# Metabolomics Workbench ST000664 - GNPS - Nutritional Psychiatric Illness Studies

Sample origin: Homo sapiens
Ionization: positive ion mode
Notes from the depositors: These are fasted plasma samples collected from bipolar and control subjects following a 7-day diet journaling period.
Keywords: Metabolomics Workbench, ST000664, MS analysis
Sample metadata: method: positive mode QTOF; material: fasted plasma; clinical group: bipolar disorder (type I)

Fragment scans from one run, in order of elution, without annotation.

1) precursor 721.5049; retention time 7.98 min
Peak m/z|Relative intensity
59.0635|5
153.0633|2
184.0783|3
451.2010|1
579.5286|1
579.5558|2
580.5358|23
581.4855|1
719.2012|2
719.2353|1
721.5048|100

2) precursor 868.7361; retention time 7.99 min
Peak m/z|Relative intensity
184.0731|33
683.6058|3
792.6748|7
808.4379|5
808.5065|6
808.5463|5
808.6965|10
809.5740|2
810.6005|100
838.1603|3
868.7301|35

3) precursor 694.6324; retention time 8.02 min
Peak m/z|Relative intensity
83.0868|2
100.1131|38
321.2092|5
322.2134|5
407.2527|2
579.5316|100
634.4785|13
694.6268|83

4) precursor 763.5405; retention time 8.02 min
Peak m/z|Relative intensity
116.9670|5
184.0739|13
185.0739|3
195.0361|100

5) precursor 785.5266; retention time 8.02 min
Peak m/z|Relative intensity
184.0739|100
185.0782|8
217.0183|66
236.2372|5
264.2691|6
265.2714|5
587.5591|2
587.5933|11
591.4974|83
602.5358|2
604.6070|6
605.5751|3
605.6057|29
644.5862|5
644.6224|8
726.5123|4
767.6567|82
783.0814|3

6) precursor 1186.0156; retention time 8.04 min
Peak m/z|Relative intensity
591.4944|44
617.5095|100
1186.0128|32

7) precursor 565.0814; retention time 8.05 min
Peak m/z|Relative intensity
116.9675|3
195.0360|27
268.9533|3
310.9982|6
329.0105|13
353.0425|4
371.0546|100
565.0795|8

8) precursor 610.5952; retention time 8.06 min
Peak m/z|Relative intensity
59.0643|11
121.1037|2
236.2416|6
237.2210|2
239.2289|4
311.2601|13
311.2816|3
311.3016|3
313.2745|23
337.2693|20
339.2886|30
354.3228|3
355.0511|3
552.5641|6
575.5040|100

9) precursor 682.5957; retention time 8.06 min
Peak m/z|Relative intensity
88.0774|31
367.3311|1
369.3463|2
497.2663|1
552.3303|1
553.3279|3
553.3420|2
577.5571|2
577.5995|1
595.2040|1
609.4016|7
646.6065|2
646.6398|1
664.6136|7
664.6467|1
665.4586|15
665.6149|1
682.6029|100

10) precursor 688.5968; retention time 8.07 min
Peak m/z|Relative intensity
203.1806|2
239.2341|2
267.2697|2
297.2550|4
313.2723|10
315.2687|10
337.2810|2
339.2875|44
341.3041|11
387.3100|11
389.3034|27
415.3424|10
579.5325|17
653.5604|91
671.5559|65
688.5885|100

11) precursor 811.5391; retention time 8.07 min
Peak m/z|Relative intensity
184.0730|16
217.0185|44
262.2493|2
617.5113|100
631.6168|9
752.5860|2
793.6707|24

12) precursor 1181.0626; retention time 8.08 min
Peak m/z|Relative intensity
313.2754|26
339.2904|26
551.4999|98
569.5118|6
577.5197|95
586.5421|23
595.5347|13
612.5546|100
1181.0593|22

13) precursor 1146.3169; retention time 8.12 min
Peak m/z|Relative intensity
221.0862|1
266.9963|1
281.0509|2
341.0173|3
355.0699|11
371.1012|11
429.0886|10
445.1171|9
503.1062|4
519.1256|1
550.6232|2
551.6313|1
643.5219|1
823.6675|1
835.6705|1
1111.2905|11
1142.6576|1
1146.3179|100

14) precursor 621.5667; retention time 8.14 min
Peak m/z|Relative intensity
236.2378|3
237.2406|2
262.2533|21
263.2566|18
264.2686|3
265.2694|4
280.2656|3
281.2682|2
339.2892|18
573.5809|3
585.5795|10
603.5239|8
603.5893|100

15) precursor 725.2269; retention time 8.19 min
Peak m/z|Relative intensity
59.0629|16
195.0354|2
327.2287|3
427.0095|15
452.3328|2
560.9878|2
603.0142|3
603.0322|8
621.0405|29
643.5293|100
665.0107|8
665.4982|3
725.2258|84

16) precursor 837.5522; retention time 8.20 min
Peak m/z|Relative intensity
217.0180|24
643.5250|100
654.6126|27
778.6042|55
837.5452|25

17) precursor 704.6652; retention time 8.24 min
Peak m/z|Relative intensity
59.0626|11
184.0731|3
185.0763|1
626.9929|1
628.6002|4
646.6304|1
669.5996|1
702.4321|1
704.6613|100

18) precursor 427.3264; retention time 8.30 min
Peak m/z|Relative intensity
86.0969|1
146.8711|1
148.8804|2
162.9471|17
180.9568|1
222.0266|4
232.9815|3
232.9965|3
240.0323|3
263.0067|4
264.2688|11
286.6897|1
295.2021|3
344.9820|2
376.3874|1
406.3452|2
418.3202|32
427.3276|100

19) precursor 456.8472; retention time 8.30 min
Peak m/z|Relative intensity
162.9513|26
222.0215|8
232.9842|17
250.9897|6
264.2699|19
292.0193|6
293.0119|8
314.9859|40
353.0691|7
396.9887|70
406.3444|8
418.3259|43
426.8191|6
427.3286|100
427.8275|17
427.8442|18
436.3259|8
456.8516|12

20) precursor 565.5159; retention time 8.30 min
Peak m/z|Relative intensity
97.1065|1
116.9680|3
159.0137|2
195.0357|24
252.9628|1
268.9526|2
295.0064|3
310.9997|2
329.0051|5
329.0206|4
353.0505|1
371.0554|61
372.0532|2
427.3275|2
563.6978|1
565.5186|100

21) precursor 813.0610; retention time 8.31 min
Peak m/z|Relative intensity
184.0742|100
185.0742|9
264.2678|9
614.6078|5
627.5510|6
628.5395|11
632.6284|43
650.6567|7
753.5447|6
787.7001|8
788.6619|8
794.6500|11
794.6892|41
795.6868|10
809.6000|11
809.6508|19
810.6329|20
810.6596|5

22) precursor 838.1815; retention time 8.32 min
Peak m/z|Relative intensity
654.6143|58
655.6162|46
778.6081|100
779.6083|91
838.1856|12

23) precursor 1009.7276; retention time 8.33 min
Peak m/z|Relative intensity
184.0743|13
815.6982|100
1009.7246|24

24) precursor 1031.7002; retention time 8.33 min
Peak m/z|Relative intensity
654.6144|3
778.6105|11
837.6812|100
1031.7108|21

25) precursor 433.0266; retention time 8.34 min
Peak m/z|Relative intensity
149.0282|4
195.0340|47
196.0403|13
197.0368|7
217.0138|9
217.0307|7
237.0767|18
238.0845|5
238.0911|11
239.0016|100
239.0868|32
263.0673|15
307.2024|11
314.9803|25
375.4109|6
398.3574|6
416.2645|13

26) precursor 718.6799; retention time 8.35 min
Peak m/z|Relative intensity
59.0626|12
184.0753|9
195.0306|5
283.2688|3
311.2913|20
341.3090|5
342.3144|15
343.3136|9
427.3651|4
524.4397|4
577.5149|6
603.5394|6
609.5817|7
682.5899|15
683.6116|100
701.5970|4
701.6229|7
701.6539|3

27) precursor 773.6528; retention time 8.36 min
Peak m/z|Relative intensity
184.0730|8
264.2705|4
392.3810|3
397.3226|2
397.3581|1
614.6179|21
632.6318|70
712.6221|2
755.6245|5
755.6469|9
773.6458|100

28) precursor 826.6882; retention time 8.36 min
Peak m/z|Relative intensity
184.0740|53
654.6111|12
655.6121|4
778.5887|14
778.6184|17
779.6046|7
797.6716|2
815.6974|100
816.6906|13

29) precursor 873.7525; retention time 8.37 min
Peak m/z|Relative intensity
184.0741|18
815.6929|100
873.7458|18

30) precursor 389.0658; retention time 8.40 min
Peak m/z|Relative intensity
116.9683|28
134.9788|4
195.0363|100
371.0537|19
389.0649|6
